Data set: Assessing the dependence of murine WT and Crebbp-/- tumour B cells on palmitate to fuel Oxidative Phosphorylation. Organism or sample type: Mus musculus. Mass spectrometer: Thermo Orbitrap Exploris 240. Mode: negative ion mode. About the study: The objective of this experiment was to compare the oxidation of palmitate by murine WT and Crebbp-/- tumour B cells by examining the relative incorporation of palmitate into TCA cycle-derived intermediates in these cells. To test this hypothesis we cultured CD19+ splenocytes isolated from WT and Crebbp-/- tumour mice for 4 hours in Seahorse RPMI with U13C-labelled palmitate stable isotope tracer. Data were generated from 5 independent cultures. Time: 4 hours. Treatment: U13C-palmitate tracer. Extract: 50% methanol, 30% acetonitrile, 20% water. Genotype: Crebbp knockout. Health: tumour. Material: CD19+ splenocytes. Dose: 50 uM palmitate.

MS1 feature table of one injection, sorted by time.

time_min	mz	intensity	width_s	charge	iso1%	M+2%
14.91	350.870	8.2e4	11	-	-	-
14.91	416.842	7.0e4	10	-	-	-
14.91	120.972	6.9e4	23	-	-	-
14.91	611.956	5.3e4	10	-	-	-
14.91	606.780	4.2e4	7	-	-	-
14.91	527.973	4.0e4	11	-	-	-
14.91	522.806	3.8e4	8	-	-	-
14.91	479.820	3.7e4	4	-	-	-
14.91	393.852	3.7e4	6	-	-	-
14.92	344.877	1.8e5	8	-	-	-
14.92	291.895	1.4e5	10	-	-	-
14.92	356.885	1.1e5	9	2	24	-
14.92	304.901	1.0e5	12	-	-	-
14.92	372.893	9.6e4	8	-	-	-
14.92	434.843	9.0e4	13	-	-	-
14.92	589.911	7.8e4	7	-	-	-
14.92	458.826	7.4e4	7	-	-	-
14.92	500.815	6.9e4	8	-	-	-
14.92	306.922	5.9e4	10	-	-	-
14.92	629.904	5.0e4	8	-	-	-
14.92	250.920	4.9e4	7	-	-	-
14.92	456.835	4.7e4	7	-	-	-
14.92	331.894	4.3e4	6	-	-	-
14.92	426.838	3.9e4	4	-	-	-
14.94	397.859	1.8e5	6	-	-	-
14.94	364.873	1.4e5	9	-	-	-
14.94	336.889	9.9e4	7	-	-	-
14.94	303.903	9.9e4	12	-	-	-
14.94	564.791	9.7e4	6	-	-	-
14.94	429.847	8.1e4	7	-	-	-
14.94	408.855	7.9e4	11	-	-	-
14.94	483.947	7.2e4	10	-	-	-
14.94	470.837	7.1e4	14	-	-	-
14.94	478.858	6.0e4	7	-	-	-
14.94	210.081	5.1e4	8	-	-	-
14.94	523.939	4.8e4	8	-	-	-
14.94	412.886	4.1e4	9	-	-	-
14.94	717.921	4.0e4	6	-	-	-
14.95	396.861	1.7e5	7	-	-	-
14.95	376.865	1.7e5	8	-	-	-
